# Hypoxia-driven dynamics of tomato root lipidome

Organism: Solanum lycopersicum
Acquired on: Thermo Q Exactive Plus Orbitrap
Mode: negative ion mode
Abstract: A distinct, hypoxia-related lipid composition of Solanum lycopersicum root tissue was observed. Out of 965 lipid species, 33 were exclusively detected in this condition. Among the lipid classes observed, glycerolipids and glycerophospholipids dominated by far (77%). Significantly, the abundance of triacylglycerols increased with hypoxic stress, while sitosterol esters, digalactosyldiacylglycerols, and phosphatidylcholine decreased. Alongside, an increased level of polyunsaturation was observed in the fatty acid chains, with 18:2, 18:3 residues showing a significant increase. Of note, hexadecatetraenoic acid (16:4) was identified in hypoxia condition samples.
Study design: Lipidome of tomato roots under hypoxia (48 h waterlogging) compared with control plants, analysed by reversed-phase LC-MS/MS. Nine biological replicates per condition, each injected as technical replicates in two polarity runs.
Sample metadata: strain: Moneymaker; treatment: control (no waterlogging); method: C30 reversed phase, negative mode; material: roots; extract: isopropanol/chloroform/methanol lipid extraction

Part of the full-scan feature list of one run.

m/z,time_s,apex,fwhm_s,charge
642.4309,461,5.3e4,18,-
115.8784,462,1.2e5,48,-
134.9206,466,1.8e5,36,-
513.3796,469,1.5e5,26,1
605.4062,470,2.8e5,7,1
115.9153,470,1.1e5,31,-
418.8764,470,8.7e4,24,-
159.9818,470,5.1e4,137,-
417.8760,471,1.8e5,34,-
561.3798,471,1.5e5,10,1
202.8568,471,6.0e4,98,-
440.1872,471,5.1e4,10,-
641.4274,473,1.7e5,10,-
642.3471,473,9.7e4,15,1
482.3643,473,6.8e4,15,-
596.3572,473,6.3e4,15,-
628.2946,473,6.0e4,9,-
144.9281,474,8.7e4,56,-
144.9792,474,8.3e4,63,-
193.9306,474,7.5e4,50,-
158.8921,476,7.2e4,42,-
201.8584,478,2.1e5,229,-
127.0388,478,9.8e4,26,-
116.9237,478,7.9e4,29,-
213.9181,478,7.5e4,69,-
163.8964,478,6.2e4,37,-
144.8670,479,5.7e4,9,-
116.8871,479,5.1e4,9,-
116.9690,481,5.5e4,34,-
159.0408,481,5.5e4,17,-
101.9400,485,1.9e5,164,-
130.9277,487,3.5e5,53,-
134.9206,487,2.0e5,110,-
117.9238,487,1.8e5,151,-
112.9886,487,1.1e5,35,-
115.9249,487,6.5e4,54,-
610.4092,488,1.1e5,19,-
611.4140,488,7.2e4,14,-
116.9312,488,6.7e4,22,-
193.0274,488,5.4e4,12,-
